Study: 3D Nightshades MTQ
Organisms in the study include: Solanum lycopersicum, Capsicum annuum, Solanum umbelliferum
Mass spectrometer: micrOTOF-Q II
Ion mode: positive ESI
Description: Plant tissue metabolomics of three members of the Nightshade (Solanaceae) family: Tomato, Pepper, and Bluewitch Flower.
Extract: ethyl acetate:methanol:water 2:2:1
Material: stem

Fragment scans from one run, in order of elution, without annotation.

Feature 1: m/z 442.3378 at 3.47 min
442.3326:100.0%
124.1078:21.7%
363.2371:11.1%
307.1097:10.6%
333.1132:10.2%
319.1706:8.7%
300.1150:8.5%
337.1135:8.5%
287.0634:8.1%
344.0544:7.9%
440.3156:6.8%
349.1136:6.0%
308.1201:5.3%
439.2611:5.3%

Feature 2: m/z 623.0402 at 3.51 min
540.0034:100.0%
558.0142:32.6%
477.9870:28.0%
393.9689:23.6%
475.9905:22.3%
455.9890:19.2%
413.9785:18.2%
331.9554:16.5%
289.9457:12.5%
541.0078:10.8%
415.9734:10.2%
125.9926:9.7%
457.9772:8.9%
269.9409:8.2%
309.9486:8.1%
351.9601:7.9%
329.9622:7.8%
287.9456:7.7%
290.9311:7.3%
274.9329:7.3%
247.9369:7.3%
333.9510:7.2%
311.9532:7.0%
391.9765:6.8%
349.9608:6.8%
204.9749:6.3%
373.9669:6.3%
291.9376:5.7%

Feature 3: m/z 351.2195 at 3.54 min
351.2168:100.0%
212.0643:8.1%
109.1003:7.6%
119.0839:7.3%
91.0510:7.2%
173.1222:6.3%
277.2246:5.8%
139.1026:5.5%
333.1932:4.9%
137.0950:4.8%
211.0570:4.2%
259.1017:4.0%

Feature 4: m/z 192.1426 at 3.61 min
119.0489:100.0%
91.0528:36.7%
120.0532:10.7%
92.0635:3.0%
100.0733:2.7%
109.0689:2.2%

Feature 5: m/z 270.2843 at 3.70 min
270.2810:100.0%
121.1026:14.1%
159.1145:13.9%
105.0683:11.7%
211.0793:10.2%
145.1053:7.8%
107.0891:5.3%
201.1542:5.0%

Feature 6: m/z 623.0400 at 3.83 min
540.0042:100.0%
623.0315:78.0%
477.9877:37.4%
558.0158:35.9%
393.9711:22.8%
455.9874:19.7%
475.9924:19.3%
269.9388:16.8%
413.9785:16.7%
415.9723:16.2%
331.9558:15.4%
289.9514:13.1%
287.9488:12.0%
353.2311:11.3%
351.9622:10.3%
290.9285:8.9%
311.9489:8.9%
541.0100:8.3%
125.9919:8.1%
329.9602:7.6%
186.9642:6.9%
245.9414:6.5%
229.9247:6.4%
373.9678:6.3%
291.9442:6.1%
395.9640:5.8%
204.9731:5.5%
247.9395:5.5%

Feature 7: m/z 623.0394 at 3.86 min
540.0045:100.0%
623.0306:75.5%
558.0134:32.3%
477.9877:30.1%
393.9690:27.3%
475.9942:19.2%
331.9546:17.8%
455.9846:17.1%
413.9764:14.5%
351.9615:12.8%
269.9408:12.2%
289.9466:11.8%
415.9751:11.4%
541.0040:10.9%
287.9477:10.4%
267.9436:8.1%
290.9271:7.9%
285.9534:7.4%
274.9354:7.4%
247.9316:6.9%
245.9411:6.6%
457.9867:6.3%
329.9603:5.9%
333.9493:5.6%
478.9858:5.4%
186.9653:5.2%
248.9778:5.2%
292.9259:5.1%

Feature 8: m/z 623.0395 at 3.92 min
540.0037:100.0%
477.9892:32.1%
558.0157:30.2%
475.9930:23.8%
393.9705:21.9%
455.9877:21.4%
413.9763:19.0%
331.9563:16.7%
415.9715:15.5%
289.9452:13.0%
351.9650:10.7%
287.9526:10.4%
125.9915:9.7%
269.9413:8.3%
291.9422:7.8%
290.9306:7.5%
541.0062:7.1%
274.9365:6.8%
333.9505:6.7%
457.9842:6.7%
267.9444:6.7%
373.9664:6.7%
309.9563:6.2%
248.9787:5.3%
329.9613:5.0%
311.9503:5.0%
349.9674:5.0%
395.9675:4.7%

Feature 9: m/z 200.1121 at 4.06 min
109.0528:100.0%
108.0436:28.7%
106.0651:17.3%
200.1110:14.9%
107.0741:13.5%
110.0533:9.1%
185.0871:7.3%
155.0804:4.4%
186.0808:4.2%
165.0718:4.1%
184.0726:3.1%
145.1068:2.9%
183.0911:2.6%
180.0747:2.4%
182.1000:2.3%

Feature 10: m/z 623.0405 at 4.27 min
540.0045:100.0%
477.9901:36.0%
558.0161:32.1%
393.9712:24.8%
331.9556:23.4%
475.9913:20.4%
455.9896:19.3%
413.9748:16.4%
415.9703:16.1%
269.9373:14.6%
289.9447:14.2%
351.9638:13.2%
287.9495:12.1%
541.0116:10.0%
247.9344:10.0%
309.9604:9.5%
329.9590:9.3%
290.9318:9.2%
353.9621:8.0%
186.9664:7.3%
311.9486:7.1%
457.9784:6.9%
254.9295:6.6%
245.9405:6.5%
267.9451:6.4%
274.9401:6.0%
349.9678:5.8%
125.9925:5.7%

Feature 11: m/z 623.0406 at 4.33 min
540.0055:100.0%
558.0147:39.6%
477.9894:37.2%
393.9732:28.5%
475.9940:25.6%
455.9896:21.7%
415.9715:19.2%
541.0106:18.1%
331.9558:17.9%
289.9477:16.8%
413.9771:16.8%
269.9391:14.4%
351.9586:11.4%
287.9496:10.5%
329.9630:9.6%
229.9228:9.1%
291.9416:8.8%
290.9292:8.4%
267.9400:8.1%
125.9916:7.9%
247.9338:7.7%
457.9828:7.2%
292.9188:6.7%
352.9473:6.3%
288.9338:6.3%
395.9658:6.2%
246.9271:6.0%
353.9608:5.6%

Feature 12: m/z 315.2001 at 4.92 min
282.2823:100.0%
300.2909:45.6%
270.2786:29.3%
264.2695:25.0%
256.2603:19.8%
97.0955:17.1%
283.2776:16.3%
252.2706:16.0%
109.1012:15.6%
254.2941:14.6%
295.2101:8.7%
110.1078:8.2%
121.1096:8.2%
135.1165:7.7%
136.0815:6.8%
265.2515:6.7%
294.2174:6.7%
207.0332:6.3%
271.2752:6.3%
277.2025:6.2%
127.0984:5.5%
268.2688:5.0%
173.1374:4.3%

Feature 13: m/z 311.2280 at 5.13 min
293.2127:100.0%
270.2823:17.8%
294.2174:16.3%
271.2846:8.2%
109.0690:7.8%
121.0673:6.7%
107.0777:5.1%
177.1356:4.0%
295.2199:4.0%
105.0719:3.9%

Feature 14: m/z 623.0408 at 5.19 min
540.0056:100.0%
623.0330:71.1%
477.9881:35.1%
393.9739:25.2%
558.0184:25.0%
455.9899:22.7%
331.9572:21.1%
475.9920:20.5%
413.9775:18.6%
289.9489:16.7%
351.9619:12.3%
415.9725:11.3%
291.9449:9.8%
290.9340:9.7%
311.9465:9.0%
373.9701:8.9%
333.9550:8.5%
541.0044:8.2%
245.9400:7.8%
274.9351:7.8%
292.9261:7.0%
457.9875:6.9%
269.9435:6.8%
329.9633:6.7%
287.9496:6.0%
204.9791:5.7%
478.9877:5.5%
125.9927:5.1%

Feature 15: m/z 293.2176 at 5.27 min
107.0518:100.0%
149.0964:58.0%
275.2058:49.3%
91.0516:42.4%
105.0704:34.9%
121.1005:30.2%
131.0888:25.0%
117.0712:22.0%
93.0688:19.8%
247.2092:17.9%
135.1121:16.4%
109.1031:15.4%
145.1010:14.1%
129.0675:13.3%
276.2041:12.7%
143.0839:10.8%
123.1163:10.4%
95.0442:10.0%
147.1027:9.8%
171.1183:9.4%
119.0942:8.9%
115.0589:8.5%
97.0742:7.7%
130.0764:7.3%
159.1230:6.7%
106.0734:6.2%
118.0766:5.8%
137.0714:5.8%

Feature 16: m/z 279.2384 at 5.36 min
95.0837:100.0%
93.0669:23.3%
107.0840:21.7%
109.0997:15.8%
96.0882:12.8%
105.0691:11.9%
131.0883:11.5%
91.0568:10.3%
135.1120:9.8%
145.1026:9.5%
119.0844:8.4%
123.1162:8.4%
147.1150:8.2%
121.0990:7.7%
117.0697:6.2%
149.1265:5.8%
159.1169:5.0%
137.1259:4.5%
111.0837:4.4%
254.2332:4.4%
157.1050:4.1%
110.1085:3.6%
160.9379:3.6%
92.0649:3.2%

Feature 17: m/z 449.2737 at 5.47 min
337.2754:100.0%
113.0007:68.0%
169.0263:29.6%
338.2812:28.3%
109.1012:8.8%
95.0858:7.7%
133.1013:7.2%
187.0376:5.9%
97.0642:4.9%
263.2372:4.6%
119.0907:4.2%
107.0872:4.0%
150.9374:3.7%
137.1325:3.6%
245.2310:3.4%
174.0744:3.4%
135.1141:3.0%
179.1061:2.8%
319.2667:2.7%
339.2870:2.3%
264.2410:2.1%
388.2350:2.1%
105.0818:2.0%

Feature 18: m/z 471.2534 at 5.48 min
327.2917:100.0%
296.2986:37.8%
338.2821:37.5%
377.2686:32.6%
337.2766:32.1%
328.3017:27.8%
439.2136:11.1%
329.2831:10.8%
453.2707:10.5%
318.9775:10.0%
359.2729:8.7%
407.1621:8.7%
134.9769:7.2%
303.2091:7.2%
410.1800:7.2%

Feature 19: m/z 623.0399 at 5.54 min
540.0059:100.0%
623.0329:82.4%
477.9888:34.4%
558.0168:29.5%
393.9706:25.1%
455.9866:20.5%
331.9560:20.0%
475.9944:18.8%
413.9786:13.5%
289.9496:11.9%
290.9317:11.6%
287.9489:11.4%
415.9764:11.2%
541.0001:11.2%
311.9470:11.2%
267.9423:10.0%
269.9430:9.0%
227.9280:8.6%
245.9407:8.5%
351.9625:8.0%
373.9715:7.8%
185.9475:7.5%
329.9576:7.4%
247.9334:7.4%
391.9778:7.3%
274.9388:7.2%
292.9243:5.7%
125.9932:5.6%

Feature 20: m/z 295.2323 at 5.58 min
277.2188:100.0%
93.0677:62.8%
95.0501:57.8%
133.1010:53.7%
91.0525:51.3%
105.0695:35.5%
165.1302:35.2%
107.0850:30.4%
259.2090:30.2%
151.1115:28.9%
249.2245:28.1%
109.0736:27.8%
131.0888:20.9%
119.0849:19.1%
135.0798:19.1%
123.1168:17.8%
161.1341:17.6%
120.0901:17.2%
125.0935:16.7%
121.1046:14.8%
117.0669:14.3%
97.0643:13.7%
145.1046:13.1%
111.0825:12.6%
278.2203:12.0%
129.0709:11.7%
147.1144:11.5%
132.0958:9.6%

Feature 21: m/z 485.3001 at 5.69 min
483.3783:100.0%
341.3060:63.0%
342.3074:38.1%
109.0974:24.5%
293.2206:23.9%
425.3786:20.6%
191.1843:18.5%
361.1776:15.8%
313.2819:15.2%

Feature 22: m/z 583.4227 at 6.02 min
491.3512:100.0%
492.3553:50.6%
119.0853:25.6%
157.1012:19.8%
183.1158:19.8%
221.1512:19.0%
121.1026:18.7%
203.1428:18.1%
159.1194:17.4%
145.1037:16.6%
133.1037:15.4%
209.1347:14.3%
197.1355:13.8%
195.1175:13.6%
175.1406:13.4%
165.0905:13.0%
143.0891:12.2%
501.3687:11.5%
399.2885:11.2%
227.1447:11.1%
93.0681:11.0%
425.3051:10.5%
120.0880:9.3%
173.1291:9.1%
427.3100:8.2%
160.1270:8.1%
199.1498:8.0%
247.1473:7.9%

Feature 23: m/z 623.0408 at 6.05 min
540.0057:100.0%
623.0340:92.1%
477.9916:35.2%
393.9708:34.8%
558.0168:34.7%
475.9936:24.0%
413.9808:21.3%
415.9741:19.7%
455.9880:19.0%
351.9616:18.6%
331.9580:18.0%
269.9411:16.8%
289.9454:16.2%
245.9403:14.0%
287.9547:13.9%
274.9399:13.2%
290.9343:11.5%
329.9597:10.7%
395.9685:10.6%
291.9446:10.5%
541.0065:9.5%
186.9664:7.9%
247.9379:7.7%
545.4072:7.3%
125.9948:7.1%
248.9222:7.0%
267.9547:6.2%
457.9853:6.0%

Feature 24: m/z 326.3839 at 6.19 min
326.3813:100.0%
186.2220:15.5%
184.2030:4.5%
310.3171:1.8%
187.2321:1.7%

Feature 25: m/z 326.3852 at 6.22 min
326.3806:100.0%
186.2233:16.4%
184.2055:1.6%
268.2635:1.5%

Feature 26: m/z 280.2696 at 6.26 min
95.0837:100.0%
105.0688:52.2%
109.1015:51.2%
123.1142:46.2%
93.0692:45.8%
119.0855:39.3%
107.0864:38.5%
91.0533:26.0%
133.1016:24.4%
135.1179:23.5%
97.0988:22.7%
121.1034:20.6%
245.2304:18.9%
147.1152:16.6%
219.2129:15.2%
263.2401:14.4%
114.0914:12.1%
149.1292:11.9%
100.0759:11.7%
98.0996:11.1%
189.1633:8.9%
111.0845:8.4%
264.2486:8.4%
131.0908:8.0%
161.1314:7.5%
120.0901:7.0%
112.0767:6.9%
96.0831:6.6%

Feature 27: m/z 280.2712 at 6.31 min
95.0838:100.0%
109.1001:60.9%
119.0852:44.9%
105.0707:42.5%
263.2390:39.3%
245.2271:35.5%
93.0693:35.2%
91.0543:31.2%
147.1178:30.3%
121.1030:24.9%
107.0853:23.9%
133.1007:18.0%
100.0763:15.8%
135.1173:14.5%
280.2674:13.9%
137.0951:13.6%
246.2281:12.5%
175.1474:12.2%
97.0691:10.6%
110.1020:9.1%
123.1140:9.0%
111.0830:8.6%
114.0978:7.3%
238.2535:5.8%
207.1727:5.7%
96.0841:5.2%
219.2095:5.2%
221.1897:5.2%

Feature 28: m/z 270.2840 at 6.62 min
270.2822:100.0%
256.2621:17.0%
230.1365:3.0%

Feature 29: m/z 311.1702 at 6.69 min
270.2803:100.0%
271.2837:70.0%
161.1002:34.0%
135.0467:26.0%

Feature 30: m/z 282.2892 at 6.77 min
240.2694:100.0%
93.0688:89.7%
121.1017:88.0%
95.0845:77.5%
247.2428:75.9%
107.0855:73.9%
111.0840:57.4%
265.2545:56.6%
100.0742:50.0%
109.1020:46.0%
135.1179:45.9%
114.0938:44.2%
91.0514:31.8%
125.0987:28.9%
264.2697:27.2%
149.1335:18.6%
248.2470:18.5%
97.0722:15.5%
241.2739:15.0%
123.1179:11.5%
198.2209:11.1%
224.2387:11.1%
105.0693:10.5%
223.2073:10.5%
139.1133:10.3%
238.2583:10.2%
96.0816:10.1%
128.1149:8.4%

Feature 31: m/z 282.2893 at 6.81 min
240.2689:100.0%
247.2428:84.1%
95.0840:80.3%
265.2564:78.9%
93.0683:71.2%
121.1017:56.7%
111.0830:56.1%
100.0743:55.2%
107.0850:52.6%
135.1176:52.3%
109.1003:44.6%
264.2708:33.3%
91.0536:25.1%
114.0931:24.8%
149.1353:18.0%
123.1166:13.9%
96.0853:11.8%
94.0702:11.7%
266.2591:11.3%
139.1164:10.9%
223.2077:10.7%
241.2715:10.0%
224.2328:9.4%
248.2465:9.3%
133.0994:8.9%
125.0952:8.5%
108.0906:8.4%
136.1215:8.2%

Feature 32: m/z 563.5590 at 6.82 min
282.2825:100.0%
265.2532:34.4%
247.2438:28.1%
283.2832:23.8%
135.1165:7.7%
284.2860:7.5%
97.0978:7.5%
125.1007:7.4%
266.2576:7.2%
93.0696:4.3%
240.2653:4.2%
114.0890:4.0%
107.0824:3.9%
109.0987:3.9%
149.1335:3.6%
467.3707:3.4%
139.1099:3.2%
212.2025:3.0%
95.0867:2.9%
111.0813:2.9%
133.1036:2.8%
121.1011:2.7%
248.2482:2.5%
191.1827:2.4%
224.2540:2.4%
177.1637:2.2%
98.1032:2.1%
124.1166:2.1%

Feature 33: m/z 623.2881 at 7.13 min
540.3336:100.0%
394.2091:35.0%
558.3546:34.1%
545.5826:29.1%
478.2808:28.2%
456.2675:21.7%
591.6187:20.8%
565.7054:20.6%
476.2823:19.9%
332.1594:17.9%
414.2300:16.8%
290.1230:16.3%
535.5550:15.6%
563.5976:15.0%
416.2247:14.1%
531.5646:13.8%
566.7113:13.2%
621.6499:12.4%
541.3329:11.0%
352.1772:10.9%
559.5702:10.8%
549.5763:9.4%
268.1082:9.4%
592.6209:8.9%
546.5806:8.9%
126.0677:8.8%
288.1247:8.4%
291.1056:8.4%

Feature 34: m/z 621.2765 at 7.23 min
561.5892:100.0%
540.3344:89.4%
593.6364:40.0%
562.5930:39.2%
533.5792:35.7%
558.3574:28.5%
478.2811:28.1%
394.2096:23.3%
456.2649:22.0%
476.2804:20.2%
332.1563:17.9%
416.2224:17.9%
594.6420:16.8%
270.1057:14.8%
534.5896:13.7%
475.5053:12.2%
290.1271:11.2%
414.2355:11.0%
541.3356:10.3%
248.0843:9.8%
565.7095:9.6%
228.0667:9.4%
563.5898:9.3%
352.1795:8.6%
291.1071:7.8%
589.6025:7.8%
288.1296:7.5%
337.1554:7.4%

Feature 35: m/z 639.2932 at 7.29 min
565.2436:100.0%
566.2502:39.0%
637.3974:33.2%
580.2601:28.2%
480.2571:20.0%
466.2246:19.4%
465.2289:16.3%
421.2311:8.3%
581.2673:8.3%
521.2459:7.7%
311.2951:7.2%
491.3393:7.2%
522.2616:6.9%
535.2438:6.6%
553.2670:6.6%
636.4107:6.3%
481.2601:5.9%
503.2451:5.6%
243.1503:5.3%
493.2597:5.2%
579.2643:4.4%
596.2826:3.9%

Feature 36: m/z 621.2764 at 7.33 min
540.0065:100.0%
561.2505:58.4%
477.9923:38.4%
558.0170:31.5%
621.2747:29.8%
562.2515:22.9%
393.9720:18.4%
331.9581:17.9%
475.9975:17.8%
413.9789:15.4%
593.2757:14.8%
415.9771:14.2%
455.9893:13.7%
351.9629:13.0%
289.9457:11.8%
269.9412:10.1%
287.9491:9.4%
186.9641:9.2%
457.9838:8.8%
333.9529:8.6%
274.9333:8.4%
290.9266:8.3%
267.9427:7.7%
541.0095:7.5%
475.2074:7.3%
291.9443:7.2%
349.9683:7.2%
245.9407:7.0%

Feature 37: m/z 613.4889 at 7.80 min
610.2990:100.0%
609.2969:69.6%
550.2805:68.6%
549.2776:62.2%
548.2734:31.2%
611.3016:23.2%
608.2901:18.4%
335.2612:15.2%
551.2775:12.8%
462.2318:10.9%
595.4672:9.7%
463.2376:9.5%
261.2295:9.3%
461.2290:8.9%
460.2224:8.1%
547.2675:8.0%
337.2703:6.2%
445.3631:6.2%
464.2469:6.0%
95.0834:5.9%
109.1003:5.6%
336.2635:5.3%
448.2176:5.3%
582.3041:4.7%
580.2975:4.6%
135.1181:4.5%
577.2656:4.3%
173.1358:4.2%

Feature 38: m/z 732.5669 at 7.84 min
552.5013:100.0%
262.2558:77.7%
280.2662:67.2%
298.2782:42.7%
553.5048:42.2%
184.0758:32.1%
534.4894:19.6%
263.2478:17.6%
281.2684:17.4%
535.4918:11.2%
554.5034:9.3%
272.2587:9.0%
570.5092:8.8%
516.4776:8.6%
603.5340:8.3%
124.9987:6.3%
245.2249:6.1%
299.2818:6.1%
250.2562:6.0%
601.5128:4.9%
109.0988:4.9%
316.2889:4.5%
575.4991:4.5%
254.2444:4.1%
604.5448:3.8%
314.2775:3.8%
121.1012:3.7%
147.1186:3.5%

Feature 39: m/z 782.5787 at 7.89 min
184.0760:100.0%
124.9991:14.2%
393.2981:10.1%
413.2683:8.4%
185.0780:6.4%
394.3001:3.0%
414.2738:2.5%
520.3420:1.2%
331.2621:1.1%
301.1434:1.1%
166.0625:1.0%
186.0775:1.0%

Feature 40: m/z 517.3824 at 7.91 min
361.1949:100.0%
417.2540:85.3%
124.0882:62.9%
362.2015:25.0%
473.3174:24.8%
515.3644:23.7%
182.1581:19.2%
474.3184:19.2%
418.2605:17.4%
125.0828:12.7%
305.1365:11.6%
249.0677:10.4%
419.2612:8.6%
147.1134:4.4%

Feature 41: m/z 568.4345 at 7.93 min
476.3668:100.0%
133.1013:93.2%
119.0867:90.2%
209.1346:89.7%
145.1026:88.5%
131.0856:68.1%
159.1174:62.7%
105.0694:62.4%
171.1190:60.2%
183.1177:59.2%
157.1034:58.8%
197.1348:58.4%
211.1512:57.6%
173.1342:51.7%
223.1505:51.0%
195.1187:47.3%
283.2104:45.8%
185.1339:41.6%
477.3694:40.1%
143.0873:38.8%
107.0859:36.8%
221.1337:35.8%
237.1656:35.6%
199.1502:34.4%
147.1189:32.3%
239.1816:32.3%
207.1190:31.8%
235.1492:31.5%

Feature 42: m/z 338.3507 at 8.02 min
321.3171:100.0%
303.3062:95.9%
95.0849:65.1%
107.0855:48.9%
121.1022:48.2%
296.3289:45.5%
135.1174:43.9%
93.0691:43.7%
97.0952:43.1%
100.0749:38.5%
114.0911:37.4%
111.0840:36.5%
109.1009:28.4%
304.3083:25.8%
322.3201:23.9%
149.1339:23.1%
125.0963:18.2%
320.3331:18.0%
233.2296:16.4%
247.2445:14.6%
128.1084:13.6%
282.2815:12.9%
91.0536:12.0%
139.1115:12.0%
251.2391:10.6%
261.2607:10.3%
265.2549:10.2%
268.2672:10.2%

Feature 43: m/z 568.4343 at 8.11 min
119.0859:100.0%
145.1018:84.3%
476.3664:63.2%
209.1348:63.1%
105.0696:62.0%
131.0862:60.5%
157.1021:57.8%
183.1170:57.3%
133.1002:56.7%
143.0854:54.6%
197.1349:48.2%
211.1501:45.7%
159.1170:45.7%
173.1320:45.0%
265.1966:41.3%
121.1021:35.0%
221.1360:34.5%
323.2382:33.2%
169.1044:32.6%
477.3709:32.1%
207.1206:31.8%
185.1343:31.7%
223.1511:31.5%
171.1163:30.0%
210.1390:30.0%
199.1472:29.4%
107.0840:27.6%
195.1178:26.8%

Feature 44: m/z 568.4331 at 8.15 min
145.1004:100.0%
119.0856:91.8%
476.3689:79.8%
133.1018:72.7%
159.1161:71.0%
157.1006:65.7%
209.1346:64.0%
197.1350:62.2%
171.1180:54.7%
207.1163:53.4%
195.1231:47.1%
237.1626:44.2%
183.1165:44.0%
173.1350:43.6%
211.1494:41.4%
185.1311:39.9%
568.4247:37.8%
223.1500:35.6%
261.1624:35.3%
131.0873:33.8%
282.2818:33.6%
144.0950:31.9%
239.1764:30.6%
147.1174:30.4%
175.1486:30.4%
199.1518:30.2%
121.0991:30.1%
143.0883:29.7%

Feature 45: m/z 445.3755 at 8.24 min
139.0778:100.0%
95.0839:50.0%
165.0797:30.0%
417.3737:28.9%
107.0850:21.4%
175.1115:18.3%
133.1015:15.9%
151.0753:15.4%
97.0980:14.3%
140.0728:13.7%
418.3752:13.2%
109.1007:11.9%
411.3541:11.5%
137.0570:11.2%
123.0877:11.0%
135.0856:10.8%
145.1057:10.8%
203.1152:10.8%
121.0890:10.6%
189.1244:10.4%
427.3537:10.4%
216.1107:10.1%
445.3693:10.1%
185.1274:8.8%
381.4040:8.4%
137.1348:8.1%
400.3533:8.1%
289.2827:7.7%

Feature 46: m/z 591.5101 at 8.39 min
363.1713:100.0%
307.1114:51.5%
313.2744:30.8%
251.0474:30.0%
419.2351:29.7%
364.1755:19.6%
308.1135:13.8%
497.2748:11.9%
261.2224:11.6%
335.2652:10.0%
475.2979:9.0%
420.2339:8.9%
314.2744:7.9%
336.2630:6.3%
262.2274:5.5%
365.1939:4.9%
421.2462:4.8%
109.0977:4.2%
573.4861:3.9%
589.3914:3.5%
121.1031:3.5%
252.0537:3.0%
337.2745:2.8%
499.0060:2.7%
149.1008:2.6%
441.2378:2.2%
163.1210:2.2%
317.2397:2.1%

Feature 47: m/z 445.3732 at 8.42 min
139.0751:100.0%
417.3692:58.3%
307.3008:35.0%
111.0851:24.1%
149.0241:21.9%
95.0817:21.7%
418.3664:18.7%
107.0870:18.1%
123.0833:17.3%
151.0762:16.7%
121.1037:16.1%
165.0860:16.1%
429.3842:15.3%
93.0660:15.1%
124.0540:13.5%
147.1123:13.3%
97.0639:12.9%
427.3559:11.9%
135.1212:10.9%
401.3727:10.9%
109.1000:10.3%
205.1294:9.7%
290.2869:9.5%
140.0813:9.3%
203.1348:9.3%
149.1416:8.3%
308.3047:8.1%
191.1032:7.8%

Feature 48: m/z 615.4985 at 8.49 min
586.3967:100.0%
587.3939:62.3%
543.3887:43.7%
192.0839:38.8%
459.3828:29.0%
160.0513:27.3%
615.4918:24.1%
308.1057:19.8%
320.1089:17.1%
337.2644:16.3%
261.2196:14.9%
165.0938:14.1%
427.3580:13.1%
460.3945:13.1%
247.2061:12.9%
352.1247:11.6%
109.0999:11.2%
339.2760:10.6%
161.0990:10.2%
175.1128:10.2%
409.3310:10.2%
227.1081:9.4%
425.3449:9.4%
597.4780:9.4%
269.2164:9.0%
354.1387:8.6%
191.1030:8.4%
180.1144:8.0%

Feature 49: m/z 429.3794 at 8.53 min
165.0942:100.0%
429.3756:35.7%
191.1090:31.8%
177.0938:27.0%
149.0963:22.5%
205.1250:20.2%
166.0990:17.2%
233.1564:15.3%
247.1658:14.6%
219.1414:11.1%
243.1810:10.9%
178.1008:10.7%
187.1580:10.2%
215.1440:10.2%
159.1209:10.0%
289.2157:9.8%
163.1099:9.6%
383.3712:9.2%
303.2285:9.1%
261.1776:8.7%
137.0957:8.1%
161.0971:7.9%
203.1163:7.8%
96.0875:7.6%
220.1506:6.8%
359.2994:6.7%
135.0797:6.1%
331.2620:6.1%

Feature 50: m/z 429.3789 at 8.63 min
165.0938:100.0%
429.3755:58.8%
177.0941:42.6%
191.1117:31.9%
163.1128:25.7%
205.1247:25.3%
303.2403:24.8%
151.0738:21.8%
261.1912:21.6%
149.1001:18.9%
186.1098:16.2%
414.3442:16.0%
247.1693:13.9%
179.1042:12.5%
187.1072:12.1%
203.1305:12.1%
317.2504:11.9%
166.0945:11.8%
207.1049:10.9%
408.4133:10.9%
401.3397:10.7%
175.0992:10.5%
137.0974:9.8%
275.2003:9.1%
233.1560:8.9%
360.2884:8.9%
193.1169:8.4%
331.2492:8.4%

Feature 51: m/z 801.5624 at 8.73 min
801.5543:100.0%
521.3087:29.2%
519.3005:19.5%
520.2972:15.5%
523.3291:14.5%
522.3185:8.5%
337.2842:5.3%
243.0893:4.6%
263.2390:4.5%
524.3304:3.9%
312.1195:3.7%
109.1039:3.4%
444.1787:2.4%
